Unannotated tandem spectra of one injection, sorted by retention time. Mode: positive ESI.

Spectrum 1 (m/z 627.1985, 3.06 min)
+++ > 50 %:
351.0865, 624.0340
++ 15–50 %:
333.0770, 334.0634, 342.0797, 625.0361, 627.1998
+ ≤ 15 %:
180.1042, 290.0724, 291.0665, 316.0530, 343.0901, 352.0746, 478.0013, 480.1433, 541.0160, 542.0103, 560.0175, 610.1639, 622.0236, 623.0279

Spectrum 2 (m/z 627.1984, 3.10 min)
+++ > 50 %:
624.0322
+ ≤ 15 %:
351.0867, 415.9748, 542.0123, 560.0235, 623.0251, 625.0403

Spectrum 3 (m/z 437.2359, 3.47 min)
+++ > 50 %:
437.2356
+ ≤ 15 %:
98.9777

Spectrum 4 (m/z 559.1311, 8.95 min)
+++ > 50 %:
559.1324
+ ≤ 15 %:
223.0599, 225.0386, 225.0603, 227.0417, 299.0597, 301.0583, 356.0746, 357.0666, 358.0671

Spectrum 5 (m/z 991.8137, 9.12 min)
+++ > 50 %:
633.5062
++ 15–50 %:
634.5096
+ ≤ 15 %:
381.2989, 635.5143

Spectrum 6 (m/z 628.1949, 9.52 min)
+++ > 50 %:
299.0610, 355.0695
++ 15–50 %:
223.0639, 225.0443, 285.0094, 356.0719, 357.0663, 359.0264, 371.1019, 383.3177, 411.3484, 439.3786, 467.4121
+ ≤ 15 %:
91.0595, 149.0445, 155.1426, 167.0553, 183.1745, 224.0662, 226.0444, 267.0020, 281.0506, 286.0098, 297.0830, 300.0615, 301.0575, 341.0237, 360.0299, 361.0284, 372.1000, 373.0957, 384.3179, 412.3503, 429.0923, 430.0877, 625.0339

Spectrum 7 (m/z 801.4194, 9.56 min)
+++ > 50 %:
633.5086
++ 15–50 %:
195.0892, 634.5114
+ ≤ 15 %:
184.0744, 411.3467, 433.3300, 439.3729, 468.4115, 489.3874, 635.5187

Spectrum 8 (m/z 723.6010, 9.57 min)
+++ > 50 %:
723.6017

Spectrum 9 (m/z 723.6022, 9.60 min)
+++ > 50 %:
723.6013
+ ≤ 15 %:
723.4717

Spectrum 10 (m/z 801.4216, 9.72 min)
+++ > 50 %:
633.5057
++ 15–50 %:
195.0878, 634.5104
+ ≤ 15 %:
184.0744, 383.3155, 411.3502, 413.2641, 433.3224, 461.3615, 467.4085, 489.3929, 635.5184

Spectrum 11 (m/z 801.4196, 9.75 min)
+++ > 50 %:
633.5052
++ 15–50 %:
634.5123
+ ≤ 15 %:
184.0738, 195.0869, 383.3178, 405.2946, 411.3451, 433.3228, 467.4136, 635.5179

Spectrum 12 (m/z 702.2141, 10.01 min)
+++ > 50 %:
355.0714
++ 15–50 %:
223.0646, 225.0437, 285.0096, 299.0613, 356.0721, 357.0706, 359.0278, 371.1013, 429.0890
+ ≤ 15 %:
149.0464, 167.0537, 224.0669, 239.0954, 266.9984, 281.0501, 286.0079, 287.0065, 297.0838, 300.0630, 301.0611, 303.0221, 341.0191, 358.0711, 360.0258, 361.0228, 372.1048, 373.0902, 384.3264, 430.0930, 431.0905, 445.1154, 446.1223, 601.5165, 603.5368, 633.5041

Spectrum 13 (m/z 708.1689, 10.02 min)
+++ > 50 %:
708.1693
+ ≤ 15 %:
223.0610, 225.0462, 287.0057, 299.0584, 301.0590, 356.0778, 357.0698, 358.0743, 373.1014, 432.0797

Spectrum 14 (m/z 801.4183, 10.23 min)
+++ > 50 %:
633.5074
++ 15–50 %:
634.5139
+ ≤ 15 %:
184.0737, 355.2881, 495.4400, 517.4243, 635.5126

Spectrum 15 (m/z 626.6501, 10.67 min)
+++ > 50 %:
623.0324, 624.0338
+ ≤ 15 %:
190.9018, 456.9925, 476.9983, 478.9898, 540.0060, 541.0145, 542.0058, 558.0120, 559.0205, 560.0244, 622.0299, 625.0337

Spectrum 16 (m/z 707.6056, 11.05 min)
+++ > 50 %:
707.6053
+ ≤ 15 %:
203.0517, 705.4860, 705.6017

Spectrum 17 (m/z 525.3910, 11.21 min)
+++ > 50 %:
522.5970
++ 15–50 %:
523.6027, 525.3915
+ ≤ 15 %:
190.9053, 270.3192, 381.3311, 523.4331

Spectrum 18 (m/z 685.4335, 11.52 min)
+++ > 50 %:
685.4358
+ ≤ 15 %:
685.6044

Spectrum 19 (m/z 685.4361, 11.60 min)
+++ > 50 %:
685.4365
+ ≤ 15 %:
683.4280

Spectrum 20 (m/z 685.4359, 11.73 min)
+++ > 50 %:
685.4366
+ ≤ 15 %:
215.9940

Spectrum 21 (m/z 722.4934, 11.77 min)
+++ > 50 %:
685.4356
++ 15–50 %:
686.4395
+ ≤ 15 %:
495.2687, 551.3292, 552.3326, 607.3906, 608.3944, 663.4531, 664.4581

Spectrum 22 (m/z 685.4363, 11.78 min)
+++ > 50 %:
685.4366

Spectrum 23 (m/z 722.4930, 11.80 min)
+++ > 50 %:
685.4366
++ 15–50 %:
686.4386
+ ≤ 15 %:
495.2656, 496.2704, 551.3289, 552.3307, 607.3909, 608.3946, 663.4545, 664.4576

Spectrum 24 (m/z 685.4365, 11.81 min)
+++ > 50 %:
685.4356

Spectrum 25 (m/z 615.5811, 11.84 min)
+++ > 50 %:
615.5811
+ ≤ 15 %:
123.0408

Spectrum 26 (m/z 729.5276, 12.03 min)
+++ > 50 %:
661.5393, 685.4371
++ 15–50 %:
662.5417, 686.4408
+ ≤ 15 %:
439.3767, 440.3826, 461.3593, 462.3661, 663.5378, 664.5369, 687.4453

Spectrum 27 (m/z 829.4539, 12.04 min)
+++ > 50 %:
661.5406
++ 15–50 %:
662.5408
+ ≤ 15 %:
439.3794, 440.3887, 461.3613, 663.5429

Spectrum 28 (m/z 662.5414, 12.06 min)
+++ > 50 %:
662.5414
++ 15–50 %:
439.3789, 461.3611
+ ≤ 15 %:
183.1756, 311.2946, 383.3120, 405.2975, 411.3471, 412.3530, 433.3332, 440.3822, 462.3628, 467.4104, 468.4091, 489.3871, 495.2652, 495.4432, 517.4200, 551.3268, 552.3388

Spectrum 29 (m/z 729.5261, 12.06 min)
+++ > 50 %:
661.5377, 685.4373
++ 15–50 %:
662.5413, 686.4394
+ ≤ 15 %:
411.3459, 439.3811, 461.3599, 462.3699, 663.5422, 687.4404

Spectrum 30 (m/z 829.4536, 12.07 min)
+++ > 50 %:
661.5396, 662.5416
+ ≤ 15 %:
439.3831, 440.3887, 461.3645, 663.5464

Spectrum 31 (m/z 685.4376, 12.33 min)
+++ > 50 %:
685.4364
+ ≤ 15 %:
311.1521

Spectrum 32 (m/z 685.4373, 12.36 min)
+++ > 50 %:
685.4357
+ ≤ 15 %:
216.0004

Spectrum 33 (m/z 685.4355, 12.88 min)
+++ > 50 %:
685.4363

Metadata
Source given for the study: food metagenome
Mass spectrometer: maXis
Preparation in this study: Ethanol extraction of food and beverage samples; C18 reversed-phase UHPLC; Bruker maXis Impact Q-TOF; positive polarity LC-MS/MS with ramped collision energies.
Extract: ethanol
Method: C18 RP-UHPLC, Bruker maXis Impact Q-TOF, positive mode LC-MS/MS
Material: food and beverage
Project: Global Foodomics dataset 3500
Repository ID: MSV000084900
